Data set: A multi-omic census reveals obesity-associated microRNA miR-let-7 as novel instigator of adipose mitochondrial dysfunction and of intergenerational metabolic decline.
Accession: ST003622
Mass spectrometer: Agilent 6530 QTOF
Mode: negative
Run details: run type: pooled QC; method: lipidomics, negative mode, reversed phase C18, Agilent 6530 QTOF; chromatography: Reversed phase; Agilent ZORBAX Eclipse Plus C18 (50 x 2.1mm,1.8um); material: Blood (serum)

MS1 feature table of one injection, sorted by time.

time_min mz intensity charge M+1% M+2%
4.82 135.030 2.4e3 - - -
4.82 365.032 2.3e3 - - -
4.82 113.989 2.2e3 - - -
4.82 325.310 2.2e3 - - -
4.82 176.056 2.2e3 - - -
4.82 310.173 2.0e3 - - -
4.82 529.296 1.8e3 - - -
4.82 421.214 1.7e3 - - -
4.82 621.001 1.7e3 - - -
4.82 820.547 1.7e3 - - -
4.82 382.134 1.7e3 - - -
4.82 447.038 1.6e3 - - -
4.82 359.006 1.5e3 - - -
4.82 173.040 1.5e3 - - -
4.82 455.013 1.4e3 - - -
4.82 425.255 1.4e3 - - -
4.82 104.033 1.4e3 - - -
4.82 417.038 1.3e3 - - -
4.82 431.176 1.3e3 - - -
4.82 211.071 1.3e3 - - -
4.82 417.327 1.3e3 - - -
4.82 857.554 1.2e3 - - -
4.82 307.200 1.1e3 - - -
4.82 464.137 1.1e3 - - -
4.83 557.456 2.9e3 - - -
4.83 445.363 2.8e3 - - -
4.83 101.019 2.8e3 - - -
4.83 335.034 2.7e3 - - -
4.83 373.203 2.6e3 - - -
4.83 627.017 2.5e3 - - -
4.83 381.233 2.2e3 - - -
4.83 401.235 2.1e3 - - -
4.83 118.970 2.0e3 - - -
4.83 363.324 1.8e3 - - -
4.83 354.201 1.5e3 - - -
4.83 210.041 1.5e3 - - -
4.83 221.001 1.5e3 - - -
4.83 292.025 1.4e3 - - -
4.83 280.103 1.4e3 - - -
4.83 199.051 1.3e3 - - -
